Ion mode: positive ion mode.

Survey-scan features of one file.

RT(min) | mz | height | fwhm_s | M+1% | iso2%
10.60 | 735.587 | 1.5e4 | 3 | - | -
10.60 | 785.068 | 1.5e4 | 1 | 73 | -
10.60 | 689.556 | 1.5e4 | 2 | - | -
10.60 | 328.897 | 1.5e4 | 1 | - | -
10.60 | 344.241 | 1.4e4 | 2 | - | -
10.60 | 806.086 | 1.3e4 | 1 | - | -
10.60 | 771.057 | 1.2e4 | 1 | - | -
10.60 | 218.911 | 1.1e4 | 2 | - | -
10.60 | 810.886 | 1.1e4 | 2 | - | -
10.60 | 895.541 | 1.0e4 | 2 | - | -
10.60 | 362.883 | 1.0e4 | 2 | - | -
10.60 | 822.639 | 9.6e3 | 3 | - | -
10.60 | 489.757 | 9.5e3 | 2 | - | -
10.60 | 802.519 | 8.6e3 | 2 | - | -
10.60 | 800.519 | 8.4e3 | 2 | - | -
10.60 | 346.255 | 8.3e3 | 2 | - | -
10.60 | 794.075 | 7.7e3 | 1 | - | -
10.60 | 492.344 | 6.7e3 | 3 | - | -
10.60 | 437.782 | 6.1e3 | 2 | - | -
10.60 | 200.941 | 4.7e3 | 1 | - | -
10.61 | 414.281 | 1.7e4 | 2 | - | -
10.61 | 403.772 | 1.6e4 | 2 | - | -
10.61 | 423.774 | 1.5e4 | 2 | - | -
10.61 | 395.754 | 1.5e4 | 3 | 36 | -
10.61 | 601.515 | 1.5e4 | 3 | 45 | -
10.61 | 331.844 | 1.3e4 | 2 | - | -
10.61 | 473.723 | 1.3e4 | 2 | - | -
10.61 | 364.257 | 1.2e4 | 2 | - | -
10.61 | 753.540 | 1.2e4 | 2 | - | -
10.61 | 721.584 | 1.1e4 | 2 | - | -
10.61 | 303.215 | 1.1e4 | 2 | - | -
10.61 | 528.722 | 1.1e4 | 2 | - | -
10.61 | 716.515 | 1.1e4 | 2 | - | -
10.61 | 385.278 | 1.0e4 | 2 | - | -
10.61 | 417.797 | 9.9e3 | 2 | - | -
10.61 | 529.726 | 9.8e3 | 2 | - | -
10.61 | 730.584 | 9.4e3 | 2 | - | -
10.61 | 361.271 | 9.3e3 | 2 | - | -
10.61 | 404.286 | 8.2e3 | 2 | - | -
10.61 | 343.786 | 7.4e3 | 2 | - | -
